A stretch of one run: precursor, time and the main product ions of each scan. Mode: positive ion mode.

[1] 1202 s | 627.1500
mz = np.array([555.162,556.138,609.128,610.158,595.139,551.223,596.140,568.162,567.149,552.275,523.223,550.318])
h = np.array([100,39,37,18,12,9,6,4,4,4,3,2])

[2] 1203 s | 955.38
mz = np.array([627.108,645.119,677.181,555.182,628.183,646.143,678.210,609.175])
h = np.array([100,52,47,18,10,5,4,3])

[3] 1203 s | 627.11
mz = np.array([555.148,609.160,595.140,551.146,567.176,556.184,523.273,568.248])
h = np.array([100,41,15,10,4,4,3,2])

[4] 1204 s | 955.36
mz = np.array([627.088,677.165,645.135,555.215,609.139,595.123])
h = np.array([100,64,64,19,5,2])

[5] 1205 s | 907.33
mz = np.array([629.210,628.330,627.198,630.141])
h = np.array([100,26,15,10])

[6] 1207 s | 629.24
mz = np.array([601.209,602.287,568.171,525.178,569.124,585.241])
h = np.array([100,27,11,9,4,4])

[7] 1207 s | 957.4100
mz = np.array([627.144,645.158,677.143,628.139,646.141,678.165,629.149,555.135,647.131,679.235,556.149,557.251,609.204,924.382])
h = np.array([100,63,60,57,32,31,24,14,13,12,8,4,2,2])

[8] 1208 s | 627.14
mz = np.array([555.157,609.183,556.155,610.198,595.144,551.186,596.235,552.203,567.165,568.155,523.233,583.214])
h = np.array([100,40,40,22,13,10,6,6,4,4,3,2])

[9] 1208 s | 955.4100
mz = np.array([627.138,645.137,677.127,555.150,628.078,646.146,678.209,609.219,923.359,556.127])
h = np.array([100,53,49,17,10,5,4,3,2,2])

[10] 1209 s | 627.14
mz = np.array([555.116,609.149,595.142,556.211,551.144,567.135,610.231,523.244,568.205])
h = np.array([100,39,14,8,8,5,4,2,2])

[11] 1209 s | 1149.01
mz = np.array([955.460,954.474,953.312,869.822,1116.914,911.293,1131.570,1115.212,910.194,677.190,912.882])
h = np.array([100,21,21,3,3,3,3,3,2,2,2])

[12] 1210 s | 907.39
mz = np.array([629.213,628.330,630.208,627.196])
h = np.array([100,24,20,12])

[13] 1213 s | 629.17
mz = np.array([601.195,568.106,569.145,525.103,585.229,552.173,602.224,596.194])
h = np.array([100,48,14,8,3,3,2,2])

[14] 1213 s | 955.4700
mz = np.array([627.079,645.106,677.152,628.112,555.198,646.184,678.173,676.499,609.260,556.260,923.428])
h = np.array([100,52,43,18,18,9,8,5,4,3,2])

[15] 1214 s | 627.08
mz = np.array([555.145,609.142,595.143,556.116,551.160,610.223,567.181,568.201,550.438,596.131,583.258,523.173])
h = np.array([100,48,17,14,10,7,4,3,3,3,3,2])

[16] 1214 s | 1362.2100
mz = np.array([907.312,629.175,908.272,630.201,601.211,525.143,909.246,602.284,631.223])
h = np.array([100,72,59,22,7,5,5,3,2])

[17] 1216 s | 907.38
mz = np.array([629.253,628.471,630.185,627.233])
h = np.array([100,31,22,13])

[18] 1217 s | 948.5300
mz = np.array([652.245,670.166,653.251,671.237,579.283,610.295,580.214,611.356,620.257])
h = np.array([100,74,34,19,6,5,4,4,3])

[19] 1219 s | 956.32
mz = np.array([627.115,677.125,645.118,628.084,646.117,678.137,555.178,556.189,924.365,923.242,609.152,629.157,610.295])
h = np.array([100,56,56,41,24,23,17,8,4,3,3,2,2])

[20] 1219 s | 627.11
mz = np.array([555.098,609.193,556.129,610.293,595.118,551.130,596.191,567.132,552.245,568.234,523.281,577.250])
h = np.array([100,48,35,18,14,11,6,6,4,4,3,2])

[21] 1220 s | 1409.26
mz = np.array([907.268,629.198,908.267,630.190,909.279,601.208,631.182,525.188,602.269,910.407,643.167,526.268])
h = np.array([100,79,45,29,13,9,6,6,5,3,2,2])

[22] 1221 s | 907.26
mz = np.array([629.200,628.321,627.255,630.300])
h = np.array([100,34,16,7])

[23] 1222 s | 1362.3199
mz = np.array([907.291,629.162,908.284,630.200,601.200,909.330,525.219,631.269,602.192])
h = np.array([100,72,59,26,7,6,5,3,3])

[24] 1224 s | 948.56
mz = np.array([652.179,670.186,653.198,671.206,579.232,610.217,580.316,611.269,620.101])
h = np.array([100,67,35,20,7,5,3,3,2])

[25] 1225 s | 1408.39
mz = np.array([907.248,629.182,908.280,630.194,909.386,601.221,631.175,525.196,602.250,526.194])
h = np.array([100,83,39,23,14,11,8,7,3,2])

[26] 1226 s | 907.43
mz = np.array([629.213,628.230,630.226,627.361])
h = np.array([100,52,16,10])

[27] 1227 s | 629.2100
mz = np.array([601.213,495.144,596.153,602.180,568.211,525.233,496.210,524.251,555.217,597.175,569.213,556.189,523.222,552.241])
h = np.array([100,16,15,13,11,10,9,8,8,7,6,5,5,4])

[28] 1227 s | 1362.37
mz = np.array([907.264,629.176,908.284,630.199,909.213,601.225,631.286,525.206,602.188])
h = np.array([100,73,60,28,11,6,5,5,3])

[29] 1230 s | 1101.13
mz = np.array([906.315,907.322,628.191,629.199])
h = np.array([100,78,14,11])

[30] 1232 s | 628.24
mz = np.array([495.139,596.188,601.212,568.201,555.196,496.174,524.207,567.142,523.159,552.227,597.186,556.268,534.207,554.337])
h = np.array([100,96,84,56,46,41,41,28,22,21,20,19,19,17])

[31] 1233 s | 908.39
mz = np.array([628.268,629.226,630.201,631.192,782.309])
h = np.array([100,96,43,4,2])

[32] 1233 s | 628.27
mz = np.array([601.216,596.211,495.139,496.176,555.140,568.231,524.236,597.206,525.213,556.157,569.271,523.232,552.212,534.245])
h = np.array([100,45,43,29,23,23,21,20,17,16,13,12,10,8])

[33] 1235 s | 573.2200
mz = np.array([291.227,447.176,485.217,529.205,335.208,235.082,359.272,247.311,177.009,317.078,255.164,265.042,403.145,220.986])
h = np.array([100,56,19,18,18,18,13,12,11,11,10,8,8,5])

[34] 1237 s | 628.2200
mz = np.array([495.139,596.160,568.191,555.189,524.212,496.201,552.161,523.251,534.185,567.158,554.235,556.257,540.218,469.266])
h = np.array([100,100,52,51,39,24,21,20,18,18,15,13,12,10])

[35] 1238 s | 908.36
mz = np.array([628.213,629.206,630.235])
h = np.array([100,80,35])

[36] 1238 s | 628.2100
mz = np.array([601.219,495.126,596.196,496.193,555.219,568.222,524.190,597.294,525.195,556.174,569.153,523.151,554.319,552.237])
h = np.array([100,78,75,52,45,40,37,35,26,23,22,19,16,14])

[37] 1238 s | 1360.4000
mz = np.array([907.200,629.237,627.159,905.256,628.301,643.215,601.368,908.201,525.325,645.283,644.208])
h = np.array([100,50,11,9,8,6,5,4,3,2,2])

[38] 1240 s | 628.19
mz = np.array([596.239,495.153,555.206,568.224,524.280,554.259,523.156,496.221,552.196,556.280,578.250,534.164,540.193,469.176])
h = np.array([100,87,44,43,43,27,21,20,15,14,12,11,9,8])

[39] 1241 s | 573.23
mz = np.array([291.130,447.244,335.158,485.280,529.263,255.142,235.050,247.202,359.230,177.054,317.259,323.128,279.154,403.169])
h = np.array([100,48,22,18,17,14,13,12,11,9,8,8,7,6])

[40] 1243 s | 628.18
mz = np.array([495.184,596.159,555.181,568.182,524.222,523.240,552.212,496.207,534.191,567.137,554.198,540.062,556.191,526.168])
h = np.array([100,94,50,50,33,23,21,19,18,17,14,14,12,10])

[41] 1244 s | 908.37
mz = np.array([628.220,629.202,630.222,631.277])
h = np.array([100,75,37,5])

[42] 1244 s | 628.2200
mz = np.array([601.182,495.214,596.177,496.207,568.140,555.200,524.222,597.208,556.222,525.229,569.295,523.180,552.263,554.304])
h = np.array([100,89,77,55,50,43,40,39,32,27,22,20,19,15])

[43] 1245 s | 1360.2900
mz = np.array([907.170,629.162,627.136,905.193,628.169,601.286,643.250,644.271,567.191,525.231,645.215,1188.217,630.125,1189.375])
h = np.array([100,59,25,18,16,8,7,5,5,4,4,3,3,3])

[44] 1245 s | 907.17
mz = np.array([629.253,628.531,627.195])
h = np.array([100,20,19])

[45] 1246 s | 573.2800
mz = np.array([291.144,447.177,335.107,529.191,235.088,485.163,359.178,255.152,177.053,247.213,221.040,555.198,317.166,273.221])
h = np.array([100,50,25,17,17,13,13,13,11,11,10,10,9,8])

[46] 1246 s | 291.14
mz = np.array([247.149,165.048,147.050,85.054,149.054,118.936,121.147,132.898,178.188])
h = np.array([100,20,15,8,6,6,4,2,2])

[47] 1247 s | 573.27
mz = np.array([291.202,447.159,485.174,335.021,529.214,235.136,247.162,255.140,177.074,359.222,317.214,221.027,323.083,265.112])
h = np.array([100,49,20,19,15,14,12,11,11,10,8,8,7,6])

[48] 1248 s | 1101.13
mz = np.array([906.315,907.295,628.218,629.211])
h = np.array([100,57,13,8])

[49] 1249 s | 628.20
mz = np.array([495.141,596.161,568.207,555.177,524.228,601.188,496.191,567.181,523.155,534.244,552.226,554.342,556.213,597.284])
h = np.array([100,96,51,46,40,40,39,21,21,20,19,18,17,15])

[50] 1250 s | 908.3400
mz = np.array([628.195,629.178,630.234,631.199])
h = np.array([100,82,43,5])

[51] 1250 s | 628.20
mz = np.array([601.182,495.154,596.143,496.178,568.212,555.194,524.253,597.186,556.208,525.213,569.262,523.190,552.302,534.233])
h = np.array([100,64,55,40,35,34,29,28,20,20,15,14,13,12])

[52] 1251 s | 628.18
mz = np.array([495.098,596.127,568.269,555.165,524.217,523.226,554.221,552.215,556.115,578.210,496.245,540.175,534.252,497.278])
h = np.array([100,85,43,34,34,29,20,20,14,14,14,13,12,9])

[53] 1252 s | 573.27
mz = np.array([291.177,447.213,335.202,529.204,485.191,235.108,247.143,359.176,176.958,317.151,221.115,254.991,555.336,265.030])
h = np.array([100,41,23,21,15,13,11,11,10,9,9,8,6,6])

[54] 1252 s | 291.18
mz = np.array([247.199,146.978,165.034,84.988,177.031,159.036,119.092])
h = np.array([100,28,10,5,3,2,2])

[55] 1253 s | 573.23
mz = np.array([291.265,447.233,335.085,485.280,529.260,235.118,255.050,247.154,177.066,359.191,317.158,220.995,265.125,279.142])
h = np.array([100,50,24,20,17,16,14,13,12,12,9,8,7,6])

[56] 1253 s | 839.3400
mz = np.array([756.330,744.780,700.150,698.822,757.451,644.225,615.440,643.085,565.413,821.609,745.871,746.922,639.587,551.482])
h = np.array([100,36,35,24,22,22,20,19,19,16,14,12,11,10])

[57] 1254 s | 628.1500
mz = np.array([596.145,495.143,568.197,601.282,555.162,524.150,567.180,496.162,523.187,554.257,552.171,556.142,597.269,534.199])
h = np.array([100,99,61,60,50,44,35,35,23,21,18,18,17,16])

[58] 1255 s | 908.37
mz = np.array([628.262,629.218,630.223,631.263])
h = np.array([100,95,44,3])

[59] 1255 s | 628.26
mz = np.array([601.146,495.159,596.142,496.219,555.177,568.211,597.247,524.194,525.172,556.197,523.070,569.183,552.185,554.166])
h = np.array([100,41,40,27,26,26,22,22,16,15,14,12,9,8])

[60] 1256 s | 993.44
mz = np.array([714.229,715.212,925.562,926.680,716.319,394.078])
h = np.array([100,48,20,8,7,4])

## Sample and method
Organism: Picocystis sp.
Acquired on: LTQ XL
Preparation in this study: Total lipid extracts of phytoplankton cultures analysed by LC-MS on an LTQ XL in positive ion mode.
Method: LTQ XL, positive mode
Extract: total lipid extract
Strain: SENEW1
Title: Eukaryotic marine phytoplankton cultures total lipid extracts positive mode
